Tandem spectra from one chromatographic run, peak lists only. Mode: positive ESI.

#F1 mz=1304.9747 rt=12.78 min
pk 701.9615 100.0
pk 622.0330 45.9
pk 1304.9591 41.9
pk 703.9713 40.8
pk 683.9464 26.2
pk 702.9696 19.4
pk 685.9398 11.6
pk 704.9550 9.7
pk 711.9650 9.5
pk 602.0327 9.0
pk 1092.0441 8.6
pk 230.9008 8.1
pk 1020.8760 7.3
pk 1028.5251 7.3
pk 705.9793 7.0
pk 685.3003 6.9
pk 853.0010 6.9
pk 649.5114 6.8
pk 1151.3459 6.8
pk 623.0300 6.6
pk 1068.5021 6.0
pk 615.7607 5.9

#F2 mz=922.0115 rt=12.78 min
pk 922.0004 100.0
pk 622.0310 27.8
pk 266.9090 9.4
pk 300.0630 8.0
pk 793.2092 7.0
pk 807.6378 6.9
pk 483.9581 6.9
pk 578.4282 6.8
pk 716.7474 6.0
pk 158.9658 5.5
pk 465.1196 5.5
pk 223.0652 5.5
pk 811.8408 5.3
pk 631.7677 5.2
pk 745.1918 5.0
pk 251.9043 4.8
pk 314.8639 4.8
pk 446.8613 4.8
pk 602.0298 4.8
pk 646.8086 4.8
pk 331.9473 4.7
pk 302.1512 4.5

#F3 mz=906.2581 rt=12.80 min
pk 355.0699 100.0
pk 429.0888 92.6
pk 225.0424 92.2
pk 299.0608 90.8
pk 239.0938 75.8
pk 359.0277 52.1
pk 430.0931 41.1
pk 240.0956 40.5
pk 356.0701 39.7
pk 167.0551 31.1
pk 431.0893 31.0
pk 360.0266 27.6
pk 357.0745 26.2
pk 622.0190 25.9
pk 281.0493 25.7
pk 282.8849 23.2
pk 419.0008 22.9
pk 301.0591 21.1
pk 303.0172 20.8
pk 285.0080 20.5
pk 361.0232 17.5
pk 227.0402 16.8

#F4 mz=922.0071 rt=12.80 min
pk 922.0071 100.0
pk 705.9781 15.7
pk 622.0140 12.5
pk 301.1406 11.7
pk 602.0364 11.3
pk 711.9193 9.6
pk 464.8523 9.3
pk 294.9195 8.4
pk 722.0406 8.1
pk 384.2256 7.3
pk 804.2292 7.3
pk 875.3330 7.2
pk 296.9098 6.9
pk 710.9590 6.9
pk 797.7239 6.8
pk 622.0641 6.6
pk 295.1049 6.4
pk 706.8718 6.4
pk 876.4106 6.4
pk 465.0861 6.3
pk 561.8655 5.9
pk 299.0641 5.8

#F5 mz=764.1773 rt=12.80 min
pk 299.0595 100.0
pk 301.0614 99.7
pk 764.1790 93.8
pk 695.9736 65.2
pk 677.9589 57.2
pk 239.0946 54.3
pk 167.0546 53.8
pk 225.0434 52.7
pk 359.0281 51.6
pk 300.0663 44.8
pk 721.9555 43.3
pk 361.0250 40.2
pk 739.9618 40.0
pk 360.0269 36.6
pk 602.0297 31.1
pk 417.0366 29.2
pk 241.0916 28.3
pk 415.0312 28.0
pk 505.1010 21.8
pk 240.0957 21.4
pk 357.0694 21.3
pk 356.0686 20.7

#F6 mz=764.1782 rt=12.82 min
pk 299.0621 100.0
pk 764.1777 90.9
pk 301.0581 74.9
pk 300.0655 60.6
pk 167.0547 60.1
pk 239.0948 52.9
pk 677.9680 52.6
pk 361.0244 50.9
pk 695.9762 44.0
pk 240.0962 41.6
pk 602.0229 33.7
pk 359.0280 32.9
pk 360.0277 31.5
pk 302.0602 30.6
pk 357.0678 29.4
pk 739.9666 26.8
pk 225.0454 26.2
pk 418.0387 25.4
pk 721.9517 23.8
pk 303.0558 20.5
pk 168.0571 20.2
pk 355.0644 19.2

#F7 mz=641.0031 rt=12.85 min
pk 602.0198 100.0
pk 622.0309 66.2
pk 237.0837 45.5
pk 582.0036 26.2
pk 225.0404 25.2
pk 527.4583 24.5
pk 464.8726 23.1
pk 238.0734 22.4
pk 320.9340 21.4
pk 505.8407 20.7
pk 156.9951 20.3
pk 246.9098 19.3
pk 477.9901 19.3
pk 567.6839 19.3
pk 519.9974 19.0
pk 95.0799 18.6
pk 398.2846 18.3

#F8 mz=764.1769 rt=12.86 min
pk 301.0579 100.0
pk 764.1760 91.1
pk 299.0619 86.4
pk 695.9749 83.6
pk 300.0583 64.1
pk 167.0561 63.9
pk 721.9529 57.4
pk 602.0268 52.0
pk 240.0963 50.9
pk 239.0929 49.1
pk 355.0721 45.5
pk 241.0947 44.0
pk 677.9614 44.0
pk 359.0315 42.6
pk 357.0682 41.0
pk 417.0325 40.9
pk 169.0533 39.9
pk 361.0256 39.6
pk 739.9632 39.5
pk 416.0410 33.1
pk 356.0702 32.1
pk 225.0425 29.8

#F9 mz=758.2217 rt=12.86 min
pk 299.0617 100.0
pk 359.0287 59.4
pk 239.0945 48.9
pk 167.0551 47.1
pk 225.0426 26.7
pk 300.0616 25.5
pk 415.0348 25.5
pk 355.0709 25.0
pk 360.0292 20.0
pk 429.0875 16.2
pk 344.9755 12.7
pk 503.1087 12.5
pk 281.0523 11.7
pk 356.0687 10.9
pk 240.0961 10.6
pk 361.0289 10.5
pk 301.0625 10.4
pk 416.0358 10.4
pk 149.0436 9.7
pk 285.0105 9.3
pk 341.0197 7.9
pk 221.0831 6.7

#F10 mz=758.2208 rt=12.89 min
pk 299.0618 100.0
pk 359.0286 55.3
pk 167.0554 51.5
pk 239.0951 49.3
pk 415.0363 30.5
pk 355.0704 30.0
pk 225.0443 27.6
pk 300.0616 25.7
pk 360.0286 18.8
pk 429.0906 16.8
pk 281.0500 13.6
pk 344.9770 13.6
pk 356.0715 13.1
pk 301.0600 11.5
pk 416.0385 10.9
pk 361.0259 10.5
pk 240.0944 10.0
pk 285.0113 9.8
pk 149.0453 9.2
pk 503.1086 9.2
pk 341.0153 9.1
pk 430.0896 8.7

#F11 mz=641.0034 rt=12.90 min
pk 602.0166 100.0
pk 530.7799 29.2
pk 622.0308 28.3
pk 603.0335 25.7
pk 637.9786 21.7
pk 371.0399 21.4
pk 555.1612 21.1
pk 485.0160 20.6
pk 204.9736 19.8
pk 495.8499 18.7
pk 538.4283 17.9
pk 237.0665 16.3
pk 520.7424 15.8
pk 576.7415 15.5
pk 298.9294 15.2
pk 477.9738 14.4
pk 524.6673 14.4
pk 541.8704 14.2

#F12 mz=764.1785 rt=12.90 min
pk 764.1801 100.0
pk 301.0604 66.7
pk 677.9609 65.3
pk 300.0616 65.3
pk 299.0604 58.3
pk 695.9788 53.3
pk 167.0560 44.9
pk 721.9598 43.8
pk 739.9643 42.7
pk 225.0418 40.2
pk 239.0939 36.2
pk 357.0665 34.4
pk 302.0600 33.7
pk 361.0288 31.6
pk 602.0298 31.2
pk 240.0960 28.8
pk 359.0320 24.7
pk 241.0882 22.9
pk 360.0281 20.7
pk 417.0344 19.8
pk 431.0897 18.8
pk 168.0545 17.5

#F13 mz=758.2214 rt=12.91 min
pk 299.0620 100.0
pk 359.0283 67.8
pk 167.0551 52.1
pk 239.0946 48.5
pk 225.0429 31.1
pk 300.0637 27.7
pk 355.0712 27.1
pk 415.0356 25.5
pk 429.0872 16.3
pk 360.0299 16.0
pk 301.0602 15.3
pk 344.9775 14.7
pk 503.1086 12.2
pk 281.0522 12.0
pk 221.0840 10.2
pk 416.0360 10.1
pk 361.0270 9.6
pk 285.0086 9.5
pk 417.0378 8.0
pk 240.0955 7.9
pk 430.0884 7.6
pk 341.0179 7.2

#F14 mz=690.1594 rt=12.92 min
pk 690.1617 100.0
pk 540.0076 99.4
pk 602.0246 75.0
pk 227.0367 45.9
pk 360.0257 43.3
pk 239.0941 41.0
pk 361.0287 38.5
pk 582.0161 36.0
pk 477.9883 32.2
pk 225.0413 30.8
pk 167.0559 29.2
pk 359.0332 28.7
pk 241.0945 25.9
pk 649.9819 23.5
pk 356.0690 22.9
pk 357.0708 22.8
pk 603.0347 20.0
pk 355.0675 19.6
pk 362.0286 19.3
pk 433.0807 18.4
pk 628.9788 17.2
pk 285.0088 15.1

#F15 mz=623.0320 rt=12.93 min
pk 540.0060 100.0
pk 623.0320 95.7
pk 477.9893 39.4
pk 558.0158 33.2
pk 393.9704 26.1
pk 475.9934 24.5
pk 455.9874 18.5
pk 413.9767 15.1
pk 415.9731 13.9
pk 541.0076 11.6
pk 331.9535 11.3
pk 351.9602 9.0
pk 289.9427 6.2
pk 457.9832 5.8
pk 478.9888 5.5
pk 287.9486 4.8
pk 559.0178 4.3
pk 269.9391 4.2
pk 291.9399 4.1
pk 353.9562 4.1

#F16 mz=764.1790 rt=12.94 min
pk 361.0261 100.0
pk 299.0634 91.7
pk 301.0580 90.4
pk 764.1842 86.4
pk 239.0942 78.7
pk 677.9637 78.3
pk 695.9752 76.8
pk 167.0567 62.8
pk 602.0201 52.8
pk 359.0323 49.8
pk 241.0946 48.7
pk 721.9515 48.6
pk 355.0667 45.5
pk 302.0555 40.6
pk 300.0641 40.4
pk 739.9609 39.5
pk 240.0948 37.8
pk 418.0359 35.9
pk 622.0196 34.8
pk 356.0722 34.1
pk 417.0343 33.6
pk 362.0281 32.6

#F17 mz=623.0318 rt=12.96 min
pk 540.0058 100.0
pk 623.0314 87.3
pk 477.9887 43.9
pk 558.0159 35.7
pk 393.9696 23.3
pk 475.9933 22.9
pk 455.9872 19.0
pk 415.9736 15.9
pk 413.9763 14.9
pk 541.0090 11.0
pk 331.9545 9.8
pk 351.9598 8.8
pk 289.9422 7.5
pk 457.9819 7.4
pk 478.9879 5.3
pk 353.9582 5.0
pk 395.9673 4.5
pk 269.9380 4.5
pk 373.9645 4.4
pk 291.9395 4.2
pk 329.9553 4.2

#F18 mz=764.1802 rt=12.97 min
pk 299.0639 100.0
pk 764.1756 99.9
pk 300.0658 96.2
pk 301.0591 87.5
pk 167.0557 78.3
pk 677.9621 66.4
pk 695.9725 66.1
pk 361.0285 61.1
pk 241.0943 51.4
pk 359.0276 50.8
pk 602.0186 49.4
pk 239.0948 47.5
pk 721.9542 46.0
pk 168.0566 43.7
pk 302.0582 43.5
pk 225.0450 38.4
pk 417.0345 37.9
pk 360.0273 35.8
pk 739.9634 35.2
pk 226.0434 30.9
pk 416.0379 30.8
pk 362.0208 30.7

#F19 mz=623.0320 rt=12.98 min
pk 540.0070 100.0
pk 623.0320 85.6
pk 477.9903 42.0
pk 558.0170 32.6
pk 475.9944 23.8
pk 393.9708 23.0
pk 455.9874 20.8
pk 413.9762 14.6
pk 415.9727 13.5
pk 331.9553 12.2
pk 541.0093 11.5
pk 351.9604 8.9
pk 457.9845 6.6
pk 289.9437 6.3
pk 478.9908 5.2
pk 290.9276 5.1
pk 269.9384 5.0
pk 353.9572 4.8
pk 125.9919 4.4
pk 559.0192 4.3
pk 291.9389 4.3
pk 333.9491 4.3

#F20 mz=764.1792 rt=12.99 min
pk 301.0599 100.0
pk 677.9635 97.8
pk 764.1793 97.7
pk 299.0628 71.6
pk 239.0923 66.0
pk 361.0290 65.9
pk 695.9710 56.3
pk 167.0568 54.4
pk 300.0651 52.3
pk 240.0959 49.9
pk 417.0356 46.8
pk 362.0290 45.2
pk 225.0473 45.0
pk 739.9759 31.8
pk 360.0340 31.6
pk 357.0669 29.2
pk 169.0510 29.0
pk 302.0594 26.2
pk 226.0403 25.1
pk 721.9687 24.7
pk 505.1004 23.9
pk 431.0913 21.0

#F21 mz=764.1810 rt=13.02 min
pk 299.0616 100.0
pk 301.0627 81.7
pk 359.0279 53.0
pk 764.1783 52.9
pk 167.0556 51.3
pk 361.0236 49.7
pk 239.0956 46.6
pk 300.0601 44.5
pk 677.9672 44.1
pk 695.9787 40.0
pk 357.0688 37.8
pk 739.9725 30.3
pk 721.9489 26.9
pk 225.0447 26.7
pk 355.0699 26.2
pk 360.0269 24.3
pk 240.0974 23.6
pk 169.0513 20.7
pk 358.0693 20.2
pk 362.0312 19.9
pk 168.0524 19.6
pk 417.0355 19.3

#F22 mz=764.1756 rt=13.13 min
pk 301.0589 100.0
pk 167.0569 88.8
pk 300.0611 74.9
pk 359.0260 72.3
pk 299.0586 70.9
pk 764.1693 69.6
pk 361.0294 65.4
pk 239.0929 59.1
pk 677.9617 59.0
pk 360.0277 56.3
pk 417.0381 52.3
pk 225.0415 52.1
pk 357.0688 45.7
pk 302.0614 41.1
pk 695.9929 40.9
pk 240.0953 37.1
pk 721.9648 36.4
pk 362.0277 35.2
pk 416.0378 33.2
pk 355.0670 32.7
pk 341.0190 26.6
pk 226.0412 26.3

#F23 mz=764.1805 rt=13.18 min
pk 299.0584 100.0
pk 167.0553 96.5
pk 300.0634 88.3
pk 764.1810 80.7
pk 301.0620 70.7
pk 361.0312 59.7
pk 359.0308 54.5
pk 239.0968 47.0
pk 360.0284 45.1
pk 677.9550 41.0
pk 417.0350 40.1
pk 225.0410 39.5
pk 431.0854 38.1
pk 241.0983 37.9
pk 302.0595 36.0
pk 695.9681 32.0
pk 355.0673 31.2
pk 226.0439 30.6
pk 602.0279 28.9
pk 721.9585 28.4
pk 283.0411 26.0
pk 357.0642 24.5

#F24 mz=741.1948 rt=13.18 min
pk 299.0606 100.0
pk 359.0279 62.9
pk 167.0568 47.3
pk 239.0937 39.3
pk 300.0641 27.8
pk 344.9756 25.5
pk 415.0378 16.0
pk 225.0444 15.9
pk 281.0504 15.4
pk 360.0290 15.1
pk 285.0110 14.5
pk 301.0599 13.7
pk 149.0456 13.5
pk 355.0711 10.5
pk 356.0681 7.8
pk 429.0876 7.2
pk 240.0969 6.7
pk 341.0163 6.2
pk 416.0392 5.6
pk 221.0878 4.9
pk 343.0034 4.9
pk 417.0310 4.9

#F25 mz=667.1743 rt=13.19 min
pk 622.0291 100.0
pk 359.0288 27.8
pk 225.0435 25.2
pk 167.0571 16.8
pk 239.0934 13.3
pk 623.0271 12.6
pk 285.0089 11.7
pk 360.0353 9.6
pk 341.0240 8.8
pk 299.0626 8.1
pk 540.0084 8.1
pk 429.0883 6.5
pk 343.0161 5.7
pk 356.0763 5.6
pk 240.0968 5.5
pk 361.0255 5.2
pk 624.0272 5.0
pk 357.0646 4.7
pk 355.0732 4.6
pk 223.0655 4.3
pk 418.9916 4.3
pk 558.0145 4.3

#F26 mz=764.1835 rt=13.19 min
pk 764.1754 100.0
pk 299.0623 90.9
pk 301.0607 84.2
pk 300.0576 66.6
pk 167.0566 60.6
pk 239.0963 60.3
pk 240.0959 56.3
pk 361.0243 51.8
pk 359.0236 50.3
pk 360.0297 43.0
pk 602.0262 36.9
pk 241.0924 33.4
pk 416.0394 29.1
pk 677.9687 28.2
pk 417.0309 27.9
pk 695.9799 27.9
pk 721.9568 26.9
pk 302.0608 26.6
pk 418.0296 25.3
pk 355.0735 24.7
pk 506.1005 22.9
pk 283.0486 22.2

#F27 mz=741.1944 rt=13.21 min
pk 299.0613 100.0
pk 167.0548 51.8
pk 359.0274 49.7
pk 239.0940 41.7
pk 225.0430 32.5
pk 300.0609 27.2
pk 360.0301 25.0
pk 355.0709 19.5
pk 285.0139 18.8
pk 415.0354 18.0
pk 149.0431 17.3
pk 344.9784 17.1
pk 416.0382 14.4
pk 301.0561 13.0
pk 361.0289 12.0
pk 281.0500 11.6
pk 417.0329 9.7
pk 622.0336 7.6
pk 345.9761 6.7
pk 169.0542 6.0
pk 341.0129 6.0
pk 356.0703 5.7

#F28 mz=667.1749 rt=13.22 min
pk 622.0242 100.0
pk 359.0276 42.3
pk 167.0560 20.9
pk 225.0451 15.3
pk 623.0329 14.2
pk 299.0573 11.6
pk 239.0962 10.3
pk 360.0252 9.7
pk 341.0226 8.7
pk 355.0692 7.8
pk 356.0742 7.3
pk 361.0309 7.0
pk 540.0086 6.3
pk 240.0937 6.2
pk 149.0434 6.1
pk 343.0005 6.0
pk 285.0109 5.7
pk 357.0679 5.4
pk 429.0839 5.4
pk 241.0901 4.4
pk 393.9746 4.3
pk 624.0301 4.2

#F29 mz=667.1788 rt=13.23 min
pk 622.0271 100.0
pk 359.0266 46.4
pk 167.0557 30.0
pk 225.0425 16.4
pk 623.0304 16.0
pk 360.0292 15.2
pk 285.0090 13.7
pk 239.0933 9.9
pk 341.0157 8.3
pk 429.0876 8.0
pk 299.0623 8.0
pk 355.0711 7.0
pk 361.0266 6.8
pk 300.0623 6.8
pk 540.0078 6.2
pk 303.0161 6.2
pk 393.9731 5.3
pk 343.0058 4.8
pk 400.9839 4.7
pk 342.0137 4.5
pk 455.9980 4.3
pk 301.0581 4.2

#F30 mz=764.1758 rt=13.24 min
pk 299.0627 100.0
pk 301.0600 58.9
pk 764.1818 53.3
pk 167.0554 42.4
pk 677.9705 41.7
pk 300.0655 39.6
pk 239.0970 35.7
pk 302.0585 35.4
pk 225.0422 35.0
pk 359.0310 33.6
pk 417.0336 31.7
pk 602.0285 29.1
pk 360.0280 28.5
pk 695.9753 28.2
pk 361.0271 28.1
pk 416.0363 27.6
pk 739.9678 24.4
pk 431.0868 23.1
pk 169.0485 21.5
pk 346.9746 20.9
pk 355.0689 20.9
pk 362.0307 19.5

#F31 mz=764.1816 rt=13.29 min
pk 764.1841 100.0
pk 301.0599 82.2
pk 299.0620 79.9
pk 167.0570 79.7
pk 300.0633 74.9
pk 361.0237 64.3
pk 239.0941 56.6
pk 695.9692 39.8
pk 360.0321 36.2
pk 622.0253 34.4
pk 356.0719 32.8
pk 739.9699 31.1
pk 226.0421 28.2
pk 169.0530 27.8
pk 677.9622 27.7
pk 721.9503 26.7
pk 227.0395 25.5
pk 357.0650 25.1
pk 431.0861 25.0
pk 602.0276 22.4
pk 359.0324 21.0
pk 416.0357 21.0

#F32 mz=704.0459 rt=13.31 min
pk 644.0120 100.0
pk 645.0128 22.6
pk 622.0223 10.1
pk 685.9736 7.5
pk 301.0680 6.6
pk 299.0602 6.5
pk 285.0020 6.4
pk 363.0419 5.6
pk 509.4735 5.3
pk 637.9717 5.2
pk 373.0847 5.0
pk 291.1669 4.8
pk 518.0042 4.6
pk 602.0150 4.6
pk 607.9252 4.3
pk 282.0529 4.2
pk 584.2328 4.2
pk 361.0366 4.2
pk 579.9845 4.2
pk 701.9954 4.1
pk 435.8135 4.0

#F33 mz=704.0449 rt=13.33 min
pk 644.0139 100.0
pk 602.0188 14.1
pk 355.0705 9.8
pk 481.2618 9.3
pk 685.9907 8.6
pk 645.0166 8.5
pk 270.9982 8.4
pk 360.0235 8.2
pk 238.0887 8.1
pk 341.2373 7.6
pk 290.0071 7.1
pk 356.0728 6.9
pk 427.2089 6.7
pk 438.9364 6.6
pk 528.8579 6.5
pk 357.0743 6.4
pk 456.0142 6.4
pk 220.1008 6.1
pk 646.0117 6.1
pk 415.0351 5.7
pk 207.1049 5.6
pk 417.0658 5.5

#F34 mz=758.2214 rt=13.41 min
pk 299.0617 100.0
pk 359.0290 56.2
pk 239.0950 54.5
pk 167.0562 38.8
pk 300.0620 28.2
pk 225.0431 27.7
pk 355.0683 24.2
pk 415.0362 22.3
pk 429.0902 17.2
pk 285.0086 14.6
pk 361.0253 13.5
pk 360.0297 12.6
pk 281.0524 10.2
pk 301.0566 9.8
pk 240.0961 9.6
pk 503.1060 9.4
pk 344.9729 8.9
pk 417.0353 8.1
pk 168.0553 7.5
pk 416.0399 7.5
pk 357.0682 7.4
pk 341.0168 7.3

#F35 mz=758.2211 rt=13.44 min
pk 299.0618 100.0
pk 359.0278 61.8
pk 239.0953 46.0
pk 167.0551 42.5
pk 355.0691 27.9
pk 300.0619 24.3
pk 225.0430 21.1
pk 415.0347 20.4
pk 360.0281 18.9
pk 429.0893 14.1
pk 344.9749 12.7
pk 149.0461 11.9
pk 301.0588 11.7
pk 240.0961 11.5
pk 356.0700 10.8
pk 281.0515 10.3
pk 416.0364 9.8
pk 503.1079 9.7
pk 357.0685 8.8
pk 341.0164 7.5
pk 221.0844 7.5
pk 226.0438 7.5

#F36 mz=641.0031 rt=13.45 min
pk 602.0213 100.0
pk 525.4415 41.3
pk 371.0136 32.5
pk 562.9626 30.0
pk 266.9866 29.6
pk 407.9112 29.6
pk 139.0491 28.8
pk 504.8958 26.2
pk 395.9415 25.0
pk 301.9392 24.2
pk 361.7904 22.9

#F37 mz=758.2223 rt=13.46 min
pk 299.0617 100.0
pk 359.0297 69.4
pk 239.0954 53.4
pk 167.0559 48.1
pk 355.0691 38.4
pk 225.0425 33.9
pk 300.0613 29.2
pk 415.0386 26.8
pk 344.9751 19.6
pk 429.0891 19.1
pk 360.0274 19.0
pk 301.0593 15.8
pk 361.0282 14.0
pk 149.0445 12.2
pk 416.0360 12.2
pk 281.0518 11.6
pk 356.0710 11.0
pk 503.1045 9.2
pk 285.0094 9.0
pk 240.0949 8.4
pk 226.0488 7.9
pk 221.0848 7.9

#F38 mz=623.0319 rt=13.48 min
pk 540.0060 100.0
pk 623.0314 92.1
pk 477.9889 38.8
pk 558.0165 34.8
pk 475.9939 22.8
pk 393.9709 21.8
pk 455.9877 19.1
pk 415.9728 15.9
pk 413.9781 14.5
pk 331.9531 13.6
pk 541.0106 12.7
pk 351.9610 7.8
pk 457.9858 5.7
pk 289.9431 5.7
pk 353.9559 5.5
pk 478.9879 4.9
pk 269.9371 4.8
pk 287.9470 4.6
pk 373.9658 4.5
pk 395.9677 4.5
pk 559.0219 4.2
pk 291.9393 4.1

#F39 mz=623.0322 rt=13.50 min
pk 540.0059 100.0
pk 623.0316 83.7
pk 477.9895 39.0
pk 558.0177 35.4
pk 475.9930 24.5
pk 393.9700 23.5
pk 455.9869 22.9
pk 413.9768 15.7
pk 415.9727 13.0
pk 541.0101 12.0
pk 331.9545 11.6
pk 351.9611 10.4
pk 289.9416 6.9
pk 457.9842 6.5
pk 291.9390 5.1
pk 395.9672 4.7
pk 287.9470 4.6
pk 353.9561 4.5
pk 290.9282 4.5
pk 329.9566 4.4
pk 478.9861 4.3
pk 373.9630 4.3

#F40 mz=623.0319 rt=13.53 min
pk 540.0058 100.0
pk 623.0315 89.1
pk 477.9895 38.5
pk 558.0164 34.6
pk 475.9931 22.4
pk 455.9873 21.5
pk 393.9704 21.1
pk 413.9769 14.5
pk 415.9729 13.7
pk 331.9538 13.4
pk 541.0075 10.7
pk 351.9594 8.7
pk 289.9444 7.4
pk 457.9823 5.6
pk 287.9476 5.0
pk 290.9289 4.7
pk 353.9564 4.6
pk 478.9878 4.5
pk 373.9657 4.2
pk 329.9584 4.1

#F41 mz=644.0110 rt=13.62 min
pk 644.0093 100.0
pk 602.0140 11.7
pk 267.1230 6.7
pk 399.7560 6.7
pk 423.9839 6.2
pk 270.9214 5.6
pk 289.9764 5.5
pk 287.0069 5.1
pk 409.7853 5.1

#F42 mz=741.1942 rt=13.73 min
pk 299.0626 100.0
pk 239.0965 47.9
pk 359.0296 44.2
pk 167.0570 44.1
pk 355.0703 20.4
pk 300.0608 19.5
pk 225.0440 17.5
pk 281.0535 15.9
pk 415.0362 13.5
pk 344.9775 13.0
pk 285.0114 12.7
pk 149.0453 12.6
pk 360.0313 11.1
pk 361.0237 9.8
pk 417.0325 8.6
pk 168.0585 7.7
pk 301.0588 7.7
pk 240.0990 7.4
pk 342.0145 6.9
pk 343.0124 6.5
pk 221.0880 5.5
pk 303.0173 4.5

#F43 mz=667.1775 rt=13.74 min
pk 622.0283 100.0
pk 359.0279 43.5
pk 225.0434 20.2
pk 167.0579 16.9
pk 623.0310 14.8
pk 540.0070 14.2
pk 239.0970 13.9
pk 285.0100 11.6
pk 360.0321 9.5
pk 361.0264 7.4
pk 343.0060 7.1
pk 341.0223 6.9
pk 602.0250 6.9
pk 303.0209 6.3
pk 240.0944 5.2
pk 431.0893 5.0
pk 355.0690 4.6
pk 475.9867 4.5
pk 299.0710 4.5
pk 624.0453 4.2
pk 283.0185 4.1

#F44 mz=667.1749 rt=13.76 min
pk 622.0282 100.0
pk 359.0245 36.2
pk 623.0339 17.6
pk 225.0409 17.5
pk 239.0948 11.7
pk 240.1005 10.0
pk 167.0575 9.3
pk 361.0271 8.8
pk 299.0611 7.9
pk 355.0744 7.9
pk 360.0328 6.9
pk 149.0462 6.2
pk 475.0201 5.6
pk 477.9929 5.1
pk 226.0396 4.9
pk 300.0670 4.8
pk 341.0165 4.8
pk 540.0229 4.8
pk 216.9805 4.7
pk 285.0054 4.5
pk 541.0173 4.4

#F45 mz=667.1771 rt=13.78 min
pk 622.0294 100.0
pk 359.0273 44.4
pk 225.0425 27.5
pk 623.0317 17.6
pk 167.0555 14.3
pk 429.0916 9.6
pk 240.0943 9.2
pk 239.0995 8.9
pk 285.0129 8.4
pk 356.0786 7.7
pk 341.0148 7.7
pk 299.0635 7.3
pk 355.0645 6.8
pk 169.0543 6.0
pk 149.0454 6.0
pk 418.9948 5.4
pk 360.0312 5.2
pk 540.0167 5.0
pk 168.0555 5.0
pk 478.0064 4.9
pk 301.0510 4.9
pk 147.0634 4.7

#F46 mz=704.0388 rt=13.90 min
pk 644.0145 100.0
pk 645.0141 22.5
pk 602.0165 20.8
pk 582.0208 11.0
pk 559.0170 8.0
pk 446.1202 6.8
pk 177.1262 6.7
pk 223.0662 6.7
pk 685.9794 6.2
pk 622.0416 5.8
pk 539.9960 5.5
pk 372.9363 5.2
pk 646.0004 5.2
pk 308.1367 5.1
pk 432.0876 5.1

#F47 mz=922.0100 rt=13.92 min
pk 922.0032 100.0
pk 644.0147 13.1
pk 301.0772 6.8
pk 413.4679 6.8
pk 230.9340 6.5
pk 470.9717 6.1
pk 757.9588 5.9
pk 107.9687 5.5
pk 460.0492 5.4
pk 486.1459 5.2
pk 533.8137 5.0
pk 607.9726 4.9
pk 614.9539 4.8

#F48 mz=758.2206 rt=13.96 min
pk 299.0617 100.0
pk 359.0295 57.9
pk 167.0555 55.1
pk 239.0942 47.1
pk 225.0429 29.7
pk 415.0348 27.1
pk 300.0619 26.9
pk 355.0690 24.9
pk 429.0891 19.5
pk 360.0293 15.2
pk 301.0586 13.2
pk 281.0491 12.3
pk 503.1065 12.3
pk 344.9760 11.9
pk 226.0450 11.2
pk 356.0710 10.1
pk 221.0866 10.0
pk 240.0994 9.7
pk 361.0252 8.9
pk 416.0347 8.6
pk 149.0465 8.3
pk 285.0083 8.3

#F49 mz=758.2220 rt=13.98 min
pk 299.0616 100.0
pk 359.0281 56.2
pk 239.0943 40.9
pk 167.0557 36.6
pk 225.0425 31.0
pk 355.0713 22.4
pk 300.0612 22.4
pk 415.0388 21.9
pk 281.0515 14.1
pk 285.0081 14.1
pk 429.0884 14.0
pk 360.0277 12.4
pk 240.0944 10.7
pk 356.0698 10.4
pk 416.0376 9.2
pk 503.1053 9.2
pk 301.0606 8.5
pk 149.0437 8.1
pk 344.9764 8.0
pk 168.0570 7.6
pk 361.0274 7.6
pk 430.0913 6.9

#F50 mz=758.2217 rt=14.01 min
pk 299.0620 100.0
pk 359.0289 67.3
pk 167.0552 51.9
pk 239.0954 51.8
pk 355.0697 29.7
pk 415.0363 28.8
pk 300.0627 28.1
pk 225.0435 25.4
pk 360.0302 21.9
pk 429.0877 20.5
pk 281.0507 15.5
pk 301.0593 15.3
pk 503.1074 13.6
pk 344.9734 13.2
pk 356.0706 11.2
pk 361.0260 10.0
pk 285.0072 8.6
pk 416.0404 8.4
pk 241.0932 7.7
pk 341.0144 7.3
pk 430.0936 7.0
pk 240.0935 6.2

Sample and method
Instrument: maXis
Run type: blank
Method: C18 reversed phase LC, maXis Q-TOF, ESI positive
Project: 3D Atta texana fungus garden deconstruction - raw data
